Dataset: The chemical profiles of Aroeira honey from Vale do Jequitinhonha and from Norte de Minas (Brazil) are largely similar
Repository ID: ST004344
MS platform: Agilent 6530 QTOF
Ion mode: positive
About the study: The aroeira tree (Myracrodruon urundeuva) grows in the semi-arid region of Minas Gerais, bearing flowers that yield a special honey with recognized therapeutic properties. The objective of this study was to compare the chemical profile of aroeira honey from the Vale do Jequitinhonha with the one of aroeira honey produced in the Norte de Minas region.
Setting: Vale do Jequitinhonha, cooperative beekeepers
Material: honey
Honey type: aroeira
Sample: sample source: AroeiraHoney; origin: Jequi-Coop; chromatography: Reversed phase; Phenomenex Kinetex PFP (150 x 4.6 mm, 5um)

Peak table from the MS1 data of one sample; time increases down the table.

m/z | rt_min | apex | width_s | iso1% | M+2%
166.960 | 3.34 | 1.2e3 | 17 | - | -
141.002 | 3.34 | 1.2e3 | 6 | - | -
141.958 | 3.34 | 1.1e3 | 12 | - | -
325.271 | 3.34 | 1.0e3 | 30 | - | -
123.049 | 3.34 | 9.7e2 | 14 | - | -
217.069 | 3.35 | 2.1e3 | 4 | - | -
250.089 | 3.35 | 1.1e3 | 23 | - | -
158.094 | 3.35 | 1.1e3 | 4 | - | -
252.954 | 3.36 | 1.1e3 | 5 | - | -
273.107 | 3.36 | 1.1e3 | 12 | - | -
286.092 | 3.36 | 1.9e3 | 4 | - | -
393.103 | 3.36 | 1.5e3 | 3 | - | -
156.074 | 3.36 | 1.2e3 | 6 | - | -
288.145 | 3.36 | 1.0e3 | 4 | - | -
130.087 | 3.37 | 4.1e3 | 3 | - | -
509.150 | 3.37 | 4.1e3 | 3 | - | -
424.182 | 3.37 | 3.8e3 | 3 | - | -
182.082 | 3.37 | 3.8e3 | 3 | - | -
192.067 | 3.37 | 3.7e3 | 3 | - | -
261.096 | 3.37 | 3.5e3 | 6 | - | -
236.150 | 3.37 | 3.3e3 | 4 | - | -
274.138 | 3.37 | 2.9e3 | 7 | - | -
422.166 | 3.37 | 2.6e3 | 4 | - | -
361.112 | 3.37 | 2.5e3 | 4 | - | -
506.189 | 3.37 | 2.3e3 | 3 | - | -
379.122 | 3.37 | 2.1e3 | 4 | - | -
360.165 | 3.37 | 2.1e3 | 3 | - | -
349.109 | 3.37 | 2.0e3 | 4 | - | -
318.127 | 3.37 | 1.8e3 | 4 | - | -
382.147 | 3.37 | 1.6e3 | 10 | - | -
404.154 | 3.37 | 1.6e3 | 3 | - | -
436.192 | 3.37 | 1.6e3 | 2 | - | -
396.142 | 3.37 | 1.5e3 | 4 | - | -
126.055 | 3.37 | 1.4e3 | 4 | - | -
135.043 | 3.37 | 1.3e3 | 6 | - | -
332.134 | 3.37 | 1.3e3 | 5 | - | -
380.145 | 3.37 | 1.2e3 | 3 | - | -
270.099 | 3.37 | 1.1e3 | 3 | - | -
165.055 | 3.37 | 1.1e3 | 3 | - | -
312.114 | 3.38 | 4.2e3 | 2 | - | -
142.050 | 3.38 | 4.1e3 | 4 | - | -
303.070 | 3.38 | 3.7e3 | 4 | - | -
405.129 | 3.38 | 3.6e3 | 2 | - | -
114.056 | 3.38 | 3.6e3 | 5 | - | -
330.055 | 3.38 | 3.0e3 | 2 | - | -
491.138 | 3.38 | 2.9e3 | 3 | - | -
331.101 | 3.38 | 2.9e3 | 5 | - | -
476.139 | 3.38 | 2.4e3 | 3 | - | -
107.050 | 3.38 | 2.3e3 | 3 | - | -
315.158 | 3.38 | 1.9e3 | 26 | - | -
210.079 | 3.38 | 1.9e3 | 4 | - | -
378.175 | 3.38 | 1.6e3 | 3 | - | -
128.109 | 3.38 | 1.6e3 | 4 | - | -
525.144 | 3.38 | 1.6e3 | 2 | - | -
342.151 | 3.38 | 1.5e3 | 4 | - | -
160.075 | 3.38 | 1.4e3 | 5 | - | -
282.113 | 3.38 | 1.4e3 | 3 | - | -
164.071 | 3.38 | 1.4e3 | 3 | - | -
432.150 | 3.38 | 1.3e3 | 4 | - | -
290.157 | 3.38 | 1.3e3 | 3 | - | -
389.104 | 3.38 | 1.3e3 | 3 | - | -
102.129 | 3.38 | 1.2e3 | 8 | - | -
358.144 | 3.38 | 1.2e3 | 5 | - | -
123.043 | 3.38 | 1.2e3 | 5 | - | -
303.109 | 3.38 | 1.1e3 | 6 | - | -
288.107 | 3.38 | 1.1e3 | 4 | - | -
158.118 | 3.38 | 9.8e2 | 3 | - | -
449.128 | 3.38 | 9.7e2 | 3 | - | -
317.087 | 3.39 | 2.5e3 | 3 | - | -
398.157 | 3.39 | 1.9e3 | 2 | - | -
240.018 | 3.39 | 1.6e3 | 3 | - | -
152.071 | 3.39 | 1.6e3 | 11 | - | -
289.092 | 3.39 | 1.5e3 | 7 | - | -
159.068 | 3.39 | 1.4e3 | 3 | - | -
474.165 | 3.39 | 1.2e3 | 3 | - | -
428.025 | 3.39 | 9.7e2 | 3 | - | -
158.154 | 3.40 | 1.7e3 | 3 | - | -
137.964 | 3.40 | 1.4e3 | 15 | - | -
180.976 | 3.41 | 1.2e3 | 8 | - | -
126.969 | 3.41 | 1.1e3 | 7 | - | -
133.930 | 3.41 | 1.1e3 | 8 | - | -
122.966 | 3.42 | 1.5e3 | 4 | - | -
243.941 | 3.42 | 1.3e3 | 10 | - | -
134.061 | 3.44 | 1.6e3 | 6 | - | -
392.289 | 3.44 | 1.1e3 | 21 | - | -
122.097 | 3.45 | 2.4e3 | 5 | - | -
109.944 | 3.45 | 2.1e3 | 4 | - | -
329.173 | 3.45 | 1.9e3 | 20 | - | -
134.059 | 3.45 | 1.6e3 | 5 | - | -
122.964 | 3.45 | 1.5e3 | 3 | - | -
254.996 | 3.45 | 1.2e3 | 6 | - | -
125.927 | 3.45 | 1.1e3 | 5 | - | -
129.055 | 3.45 | 1.1e3 | 12 | - | -
441.297 | 3.46 | 1.5e3 | 42 | - | -
110.069 | 3.47 | 1.7e3 | 5 | - | -
273.185 | 3.47 | 1.4e3 | 15 | - | -
245.070 | 3.47 | 1.2e3 | 5 | - | -
250.086 | 3.47 | 1.2e3 | 21 | - | -
219.018 | 3.47 | 1.0e3 | 13 | - | -
121.029 | 3.47 | 3.3e3 | 23 | - | -
109.102 | 3.47 | 1.4e3 | 6 | - | -
125.023 | 3.47 | 1.1e3 | 7 | - | -
391.285 | 3.48 | 3.7e3 | 103 | - | -
441.805 | 3.48 | 1.0e3 | 6 | - | -
113.943 | 3.48 | 1.0e3 | 4 | - | -
204.057 | 3.49 | 1.5e3 | 12 | - | -
393.298 | 3.50 | 3.0e3 | 88 | - | -
120.954 | 3.50 | 2.2e3 | 48 | - | -
122.057 | 3.50 | 1.0e3 | 12 | - | -
441.800 | 3.51 | 1.3e3 | 6 | 39 | -
130.992 | 3.51 | 9.9e2 | 20 | - | -
129.055 | 3.52 | 1.4e3 | 7 | - | -
122.967 | 3.53 | 1.8e3 | 15 | - | -
142.906 | 3.53 | 1.3e3 | 12 | - | -
193.931 | 3.53 | 1.0e3 | 18 | - | -
158.999 | 3.54 | 1.9e3 | 3 | - | -
174.991 | 3.54 | 1.7e3 | 39 | - | -
106.973 | 3.55 | 1.0e3 | 31 | - | -
179.071 | 3.56 | 1.6e3 | 12 | - | -
254.995 | 3.56 | 1.4e3 | 22 | - | -
414.271 | 3.57 | 3.1e3 | 75 | - | -
325.270 | 3.57 | 1.0e3 | 6 | - | -
207.031 | 3.57 | 1.0e3 | 18 | - | -
262.131 | 3.58 | 1.7e3 | 12 | - | -
112.956 | 3.58 | 1.6e3 | 42 | - | -
419.318 | 3.58 | 1.6e3 | 18 | - | -
141.957 | 3.58 | 1.1e3 | 5 | - | -
441.804 | 3.61 | 1.3e3 | 3 | - | -
175.920 | 3.61 | 1.0e3 | 23 | - | -
136.062 | 3.62 | 1.2e3 | 4 | - | -
140.957 | 3.63 | 2.0e3 | 43 | - | -
255.269 | 3.63 | 1.1e3 | 7 | - | -
122.097 | 3.63 | 2.5e3 | 5 | - | -
109.945 | 3.63 | 2.2e3 | 3 | - | -
125.929 | 3.63 | 1.2e3 | 4 | - | -
203.105 | 3.64 | 1.3e3 | 3 | - | -
126.948 | 3.64 | 1.2e3 | 9 | - | -
133.066 | 3.64 | 1.0e3 | 12 | - | -
383.149 | 3.66 | 1.2e3 | 10 | - | -
238.072 | 3.67 | 2.6e3 | 12 | 20 | -
134.060 | 3.67 | 1.3e3 | 7 | - | -
152.982 | 3.68 | 1.6e3 | 22 | - | -
219.018 | 3.68 | 1.1e3 | 13 | - | -
149.059 | 3.69 | 1.6e3 | 6 | - | -
241.944 | 3.69 | 2.3e3 | 132 | - | -
256.082 | 3.69 | 2.1e3 | 5 | - | -
274.093 | 3.69 | 1.8e3 | 7 | - | -
244.943 | 3.70 | 1.8e3 | 13 | - | -
137.046 | 3.71 | 2.1e3 | 9 | - | -
273.185 | 3.71 | 1.2e3 | 10 | - | -
250.090 | 3.71 | 1.2e3 | 8 | - | -
130.050 | 3.72 | 3.5e3 | 7 | - | -
226.071 | 3.72 | 1.4e3 | 14 | - | -
270.966 | 3.72 | 1.2e3 | 10 | - | -
167.997 | 3.72 | 9.9e2 | 7 | - | -
122.056 | 3.73 | 1.2e3 | 11 | - | -
136.062 | 3.73 | 1.1e3 | 3 | - | -
329.085 | 3.74 | 2.0e3 | 13 | - | -
441.802 | 3.74 | 1.2e3 | 23 | 47 | -
158.998 | 3.74 | 1.0e3 | 23 | - | -
135.043 | 3.74 | 1.2e3 | 3 | - | -
144.101 | 3.76 | 1.0e3 | 15 | - | -
180.973 | 3.77 | 9.6e2 | 6 | - | -
256.085 | 3.79 | 9.6e2 | 5 | - | -
157.007 | 3.79 | 1.6e3 | 4 | - | -
115.041 | 3.79 | 1.2e3 | 4 | - | -
146.082 | 3.79 | 1.2e3 | 4 | - | -
145.048 | 3.79 | 1.1e3 | 5 | - | -
140.985 | 3.79 | 9.6e2 | 13 | - | -
179.073 | 3.80 | 1.1e3 | 7 | - | -
290.125 | 3.80 | 9.8e2 | 9 | - | -
122.097 | 3.81 | 3.3e3 | 3 | - | -
161.060 | 3.81 | 2.4e3 | 51 | - | -
109.944 | 3.81 | 2.4e3 | 5 | - | -
329.172 | 3.81 | 2.0e3 | 4 | - | -
279.160 | 3.82 | 2.1e3 | 35 | - | -
116.931 | 3.82 | 1.6e3 | 20 | - | -
241.028 | 3.82 | 1.1e3 | 16 | - | -
285.220 | 3.82 | 9.8e2 | 5 | - | -
141.002 | 3.83 | 1.3e3 | 26 | - | -
124.040 | 3.83 | 1.3e3 | 7 | - | -
132.005 | 3.83 | 1.0e3 | 9 | - | -
116.071 | 3.84 | 1.9e3 | 10 | - | -
234.151 | 3.84 | 1.3e3 | 11 | - | -
250.087 | 3.84 | 1.0e3 | 4 | - | -
382.149 | 3.85 | 1.1e3 | 26 | - | -
245.075 | 3.85 | 9.6e2 | 5 | - | -
219.049 | 3.85 | 1.8e3 | 33 | - | -
276.145 | 3.85 | 1.1e3 | 13 | - | -
303.148 | 3.86 | 1.2e3 | 4 | - | -
271.262 | 3.86 | 1.2e3 | 12 | - | -
166.960 | 3.87 | 1.7e3 | 37 | - | -
419.315 | 3.87 | 1.3e3 | 17 | - | -
275.112 | 3.87 | 1.3e3 | 6 | - | -
110.010 | 3.87 | 1.3e3 | 8 | - | -
193.932 | 3.87 | 1.0e3 | 7 | - | -
329.174 | 3.88 | 2.1e3 | 10 | - | -
315.158 | 3.88 | 1.7e3 | 7 | - | -
273.185 | 3.88 | 1.4e3 | 20 | - | -
943.994 | 3.88 | 1.1e3 | 8 | - | -
